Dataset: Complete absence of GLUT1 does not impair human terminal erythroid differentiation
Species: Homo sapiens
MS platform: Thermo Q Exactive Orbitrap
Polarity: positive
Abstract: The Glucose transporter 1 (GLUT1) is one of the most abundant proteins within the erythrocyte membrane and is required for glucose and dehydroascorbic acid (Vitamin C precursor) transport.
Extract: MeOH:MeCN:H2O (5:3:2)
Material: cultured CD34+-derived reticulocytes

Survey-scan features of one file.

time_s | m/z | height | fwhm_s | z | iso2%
37 | 648.7918 | 1.6e5 | 1 | - | -
37 | 244.7867 | 1.6e5 | 2 | - | -
37 | 617.0817 | 1.6e5 | 1 | - | -
37 | 650.7888 | 1.3e5 | 1 | - | -
37 | 550.8460 | 1.2e5 | 1 | - | -
37 | 492.8868 | 1.2e5 | 2 | - | -
37 | 402.9801 | 1.2e5 | 2 | - | -
37 | 572.8621 | 1.2e5 | 1 | - | -
37 | 322.9309 | 1.1e5 | 2 | - | -
37 | 134.1175 | 8.3e4 | 2 | - | -
37 | 106.0503 | 2.4e5 | 2 | - | -
37 | 422.6565 | 2.4e5 | 2 | - | -
37 | 374.7345 | 2.4e5 | 1 | - | -
37 | 214.0060 | 2.4e5 | 2 | - | -
37 | 430.6958 | 2.4e5 | 1 | - | -
37 | 255.1007 | 2.3e5 | 2 | - | -
37 | 504.6273 | 2.3e5 | 1 | - | -
37 | 178.0085 | 2.3e5 | 3 | - | -
37 | 346.7269 | 2.2e5 | 2 | - | -
37 | 312.7818 | 2.2e5 | 2 | - | -
37 | 460.6469 | 2.2e5 | 1 | 3 | -
37 | 408.6797 | 2.2e5 | 2 | - | -
37 | 592.8303 | 2.2e5 | 2 | - | -
37 | 450.6642 | 2.2e5 | 1 | - | -
37 | 419.0021 | 2.1e5 | 6 | - | -
37 | 520.6021 | 2.1e5 | 2 | - | -
37 | 548.8484 | 2.1e5 | 2 | - | -
37 | 394.9757 | 2.1e5 | 2 | - | -
37 | 302.7451 | 2.1e5 | 2 | - | -
37 | 133.0609 | 2.1e5 | 2 | - | -
37 | 356.7763 | 2.1e5 | 3 | - | -
37 | 221.0420 | 2.1e5 | 2 | - | -
37 | 580.5578 | 2.1e5 | 1 | - | -
37 | 306.7394 | 2.0e5 | 2 | - | -
37 | 466.6386 | 2.0e5 | 1 | - | -
37 | 88.0400 | 2.0e5 | 2 | - | -
37 | 537.1420 | 2.0e5 | 2 | - | -
37 | 534.8717 | 1.9e5 | 2 | - | -
37 | 370.7404 | 1.9e5 | 2 | - | -
37 | 441.1508 | 1.9e5 | 2 | - | -
37 | 508.6227 | 1.9e5 | 1 | - | -
37 | 480.6150 | 1.9e5 | 1 | - | -
37 | 432.6928 | 1.8e5 | 2 | - | -
37 | 354.7793 | 1.8e5 | 3 | - | -
37 | 292.7627 | 1.7e5 | 2 | - | -
37 | 444.6726 | 1.7e5 | 2 | - | -
37 | 276.7887 | 1.7e5 | 2 | - | -
37 | 814.3894 | 1.6e5 | 1 | - | -
37 | 334.7470 | 1.6e5 | 1 | - | -
37 | 568.8511 | 1.6e5 | 1 | - | -
37 | 229.9800 | 1.5e5 | 2 | - | -
37 | 582.5551 | 1.5e5 | 2 | - | -
37 | 207.9981 | 1.4e5 | 3 | - | -
37 | 564.5824 | 1.4e5 | 1 | - | -
37 | 434.6901 | 1.4e5 | 1 | - | -
37 | 381.0787 | 1.4e5 | 1 | - | -
37 | 264.9725 | 1.4e5 | 2 | - | -
37 | 830.3635 | 1.4e5 | 1 | - | -
37 | 812.3923 | 1.4e5 | 1 | - | -
37 | 578.5602 | 1.4e5 | 1 | - | -
37 | 199.9904 | 1.4e5 | 3 | - | -
37 | 372.7504 | 1.3e5 | 3 | - | -
37 | 362.7007 | 1.3e5 | 1 | - | -
37 | 536.5763 | 1.3e5 | 2 | - | -
37 | 271.9644 | 1.3e5 | 2 | - | -
37 | 640.5133 | 1.3e5 | 1 | - | -
37 | 656.4876 | 1.3e5 | 1 | - | -
37 | 596.5319 | 1.3e5 | 2 | - | -
37 | 424.6534 | 1.3e5 | 2 | - | -
37 | 212.8516 | 1.2e5 | 7 | - | -
37 | 604.8101 | 1.2e5 | 2 | - | -
37 | 828.3664 | 1.2e5 | 2 | - | -
37 | 816.3854 | 1.1e5 | 1 | - | -
37 | 622.5406 | 1.1e5 | 1 | - | -
37 | 418.6623 | 1.1e5 | 2 | - | -
37 | 376.7318 | 1.1e5 | 1 | - | -
37 | 598.5290 | 1.1e5 | 2 | - | -
37 | 215.9643 | 1.1e5 | 3 | - | -
37 | 562.5848 | 1.1e5 | 1 | - | -
37 | 636.5185 | 1.1e5 | 1 | - | -
37 | 832.3603 | 1.0e5 | 1 | - | -
37 | 664.7655 | 1.0e5 | 2 | - | -
37 | 714.4459 | 1.0e5 | 1 | - | -
37 | 463.1324 | 1.0e5 | 2 | - | -
37 | 186.0161 | 9.7e4 | 1 | - | -
37 | 158.0214 | 9.7e4 | 2 | - | -
37 | 407.1566 | 9.4e4 | 2 | - | -
37 | 584.5524 | 9.1e4 | 1 | - | -
37 | 490.6494 | 8.3e4 | 1 | - | -
37 | 518.6046 | 8.0e4 | 1 | - | -
37 | 800.4112 | 7.6e4 | 1 | - | -
37 | 174.8489 | 7.4e4 | 2 | - | -
37 | 358.7736 | 7.1e4 | 4 | - | -
38 | 365.1051 | 2.4e5 | 2 | - | -
38 | 420.6593 | 2.3e5 | 2 | - | -
38 | 383.1154 | 2.2e5 | 2 | - | -
38 | 263.0735 | 1.9e5 | 2 | - | -
38 | 254.8361 | 1.9e5 | 7 | - | -
38 | 312.7946 | 1.9e5 | 6 | - | -
38 | 369.2492 | 1.8e5 | 2 | - | -
38 | 478.6181 | 1.7e5 | 2 | - | -
38 | 156.0420 | 1.7e5 | 3 | - | -
38 | 524.5966 | 1.6e5 | 2 | - | -
38 | 282.8439 | 1.6e5 | 3 | - | -
38 | 344.7298 | 1.3e5 | 2 | - | -
38 | 638.5157 | 1.3e5 | 1 | - | -
38 | 314.7918 | 1.3e5 | 6 | - | -
38 | 370.7532 | 1.2e5 | 3 | - | -
38 | 318.9694 | 1.2e5 | 2 | - | -
38 | 287.9384 | 1.2e5 | 2 | - | -
38 | 476.9606 | 1.2e5 | 3 | - | -
38 | 654.4906 | 1.2e5 | 1 | - | -
38 | 540.5708 | 1.1e5 | 1 | - | -
38 | 482.6122 | 1.1e5 | 2 | - | -
38 | 263.0081 | 6.8e4 | 2 | - | -
38 | 470.6962 | 6.8e4 | 2 | - | -
38 | 737.2839 | 6.3e4 | 3 | - | -
38 | 378.9248 | 6.3e4 | 1 | - | -
38 | 518.9454 | 6.3e4 | 2 | - | -
38 | 240.8594 | 2.2e5 | 7 | - | -
38 | 664.1153 | 1.8e5 | 2 | - | -
38 | 101.0966 | 1.7e5 | 4 | - | -
38 | 414.7349 | 1.4e5 | 3 | - | -
38 | 274.8389 | 1.2e5 | 5 | - | -
38 | 120.9663 | 1.1e5 | 10 | - | -
38 | 472.6936 | 1.1e5 | 2 | - | -
38 | 412.7378 | 9.9e4 | 3 | - | -
38 | 488.6687 | 9.6e4 | 2 | - | -
38 | 428.7118 | 7.7e4 | 4 | - | -
38 | 260.8621 | 7.3e4 | 5 | - | -
38 | 173.0297 | 7.2e4 | 1 | - | -
38 | 490.6655 | 7.1e4 | 2 | - | -
38 | 351.0684 | 7.0e4 | 1 | - | -
38 | 335.0943 | 6.4e4 | 2 | - | -
38 | 546.6277 | 5.7e4 | 1 | - | -
38 | 133.0738 | 2.3e5 | 2 | - | -
38 | 114.0665 | 1.9e5 | 2 | - | -
38 | 154.0586 | 1.5e5 | 2 | - | -
38 | 136.0481 | 1.4e5 | 2 | - | -
38 | 138.0524 | 1.3e5 | 1 | - | -
38 | 178.0709 | 1.1e5 | 3 | - | -
38 | 430.7089 | 1.0e5 | 3 | - | -
38 | 279.0470 | 8.6e4 | 4 | - | -
39 | 80.0502 | 2.3e5 | 3 | - | -
39 | 392.0336 | 1.8e5 | 1 | - | -
39 | 332.5613 | 1.3e5 | 4 | - | -
39 | 386.0257 | 1.0e5 | 2 | - | -
39 | 189.1232 | 9.8e4 | 2 | - | -
39 | 408.0076 | 9.5e4 | 2 | - | -
39 | 145.1082 | 9.1e4 | 1 | - | -
39 | 87.0447 | 4.5e4 | 4 | - | -
39 | 328.7685 | 4.2e4 | 4 | - | -
39 | 205.1185 | 2.3e5 | 3 | - | -
39 | 134.0270 | 1.0e5 | 2 | - | -
39 | 186.0760 | 6.3e4 | 2 | - | -
39 | 88.0845 | 4.2e4 | 2 | - | -
39 | 144.1019 | 1.5e5 | 2 | - | -
39 | 69.0707 | 1.3e5 | 5 | - | -
39 | 428.2862 | 1.1e5 | 1 | - | -
39 | 231.0974 | 1.0e5 | 2 | - | -
39 | 136.0618 | 1.0e5 | 4 | - | -
39 | 101.0602 | 8.3e4 | 3 | - | -
39 | 138.0549 | 7.7e4 | 4 | - | -
39 | 349.0548 | 5.7e4 | 2 | - | -
40 | 338.1011 | 2.3e5 | 1 | - | -
40 | 384.0024 | 1.7e5 | 1 | - | -
40 | 546.1892 | 1.7e5 | 1 | - | -
40 | 123.0442 | 1.6e5 | 2 | - | -
40 | 168.0654 | 1.5e5 | 2 | - | -
40 | 320.0906 | 1.5e5 | 1 | - | -
40 | 145.0495 | 1.4e5 | 2 | - | -
40 | 233.0585 | 1.3e5 | 2 | - | -
40 | 369.2129 | 1.3e5 | 1 | - | -
40 | 155.0814 | 9.8e4 | 2 | - | -
40 | 360.0831 | 8.6e4 | 1 | - | -
40 | 137.0458 | 8.5e4 | 2 | - | -
40 | 426.1532 | 8.4e4 | 1 | - | -
40 | 118.1229 | 8.0e4 | 1 | - | -
40 | 463.9435 | 7.6e4 | 1 | - | -
40 | 162.0218 | 7.0e4 | 2 | - | -
40 | 679.1048 | 5.5e4 | 1 | - | -
40 | 119.0705 | 4.1e4 | 2 | - | -
40 | 208.1542 | 2.4e5 | 1 | - | -
40 | 200.1028 | 2.3e5 | 2 | - | -
40 | 72.0816 | 2.1e5 | 1 | - | -
40 | 447.9690 | 2.1e5 | 1 | - | -
40 | 85.0291 | 2.0e5 | 2 | - | -
40 | 405.9842 | 2.0e5 | 2 | - | -
40 | 431.9952 | 1.9e5 | 2 | - | -
40 | 344.0907 | 1.7e5 | 2 | - | -
40 | 293.1903 | 1.7e5 | 2 | - | -
40 | 178.9925 | 1.6e5 | 2 | - | -
40 | 274.9535 | 1.6e5 | 2 | - | -
40 | 568.1711 | 1.5e5 | 1 | - | -
40 | 470.1435 | 1.4e5 | 2 | - | -
40 | 210.1123 | 1.4e5 | 2 | - | -
40 | 380.1482 | 1.3e5 | 2 | - | -
40 | 434.7795 | 1.3e5 | 1 | - | -
40 | 424.1011 | 1.3e5 | 1 | - | -
40 | 306.0928 | 1.2e5 | 2 | - | -
